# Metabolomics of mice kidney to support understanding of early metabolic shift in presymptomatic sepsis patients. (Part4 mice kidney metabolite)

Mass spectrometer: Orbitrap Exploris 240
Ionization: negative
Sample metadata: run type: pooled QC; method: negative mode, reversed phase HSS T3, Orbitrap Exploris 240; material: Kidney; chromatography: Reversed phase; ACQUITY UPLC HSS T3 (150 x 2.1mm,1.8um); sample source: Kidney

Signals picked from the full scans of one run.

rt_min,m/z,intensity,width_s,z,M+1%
7.13,656.295,1.1e5,3,1,34
7.13,796.909,7.5e4,3,-,-
7.13,696.892,7.4e4,3,-,-
7.13,588.306,5.6e4,3,-,-
7.14,505.303,3.1e5,3,1,32
7.14,568.299,2.5e5,3,1,35
7.14,564.286,1.9e5,3,-,-
7.14,843.902,1.9e5,3,2,109
7.14,443.288,8.7e4,3,-,-
7.14,556.336,6.2e4,3,-,-
7.14,688.390,5.8e4,3,-,-
7.14,473.298,5.7e4,6,-,-
7.14,463.270,5.7e4,5,-,-
7.15,955.517,5.5e4,3,1,73
7.16,486.207,3.2e5,3,1,24
7.16,435.210,8.2e4,3,-,-
7.16,112.989,5.6e4,5,-,-
7.16,408.192,5.3e4,3,-,-
7.17,356.255,2.6e5,7,1,21
7.17,498.330,1.7e5,3,-,-
7.17,470.249,1.2e5,7,-,-
7.17,875.467,9.0e4,4,1,57
7.17,116.035,7.1e4,3,-,-
7.17,520.278,6.3e4,3,-,-
7.17,427.293,5.3e4,5,-,-
7.18,239.093,3.8e5,3,1,9
7.18,832.427,2.8e5,3,2,90
7.18,490.217,1.7e5,3,-,-
7.18,151.113,7.0e4,3,-,-
7.18,195.103,6.3e4,3,-,-
7.18,141.092,6.0e4,5,-,-
7.19,527.270,1.7e5,3,1,20
7.19,721.357,1.0e5,3,-,-
7.19,388.245,1.0e5,5,-,-
7.19,342.240,9.5e4,3,-,-
7.19,415.236,6.1e4,3,-,-
7.20,789.345,1.2e5,3,1,34
7.20,449.254,9.5e4,3,-,-
7.20,459.283,8.1e4,3,-,-
7.20,451.233,7.4e4,4,-,-
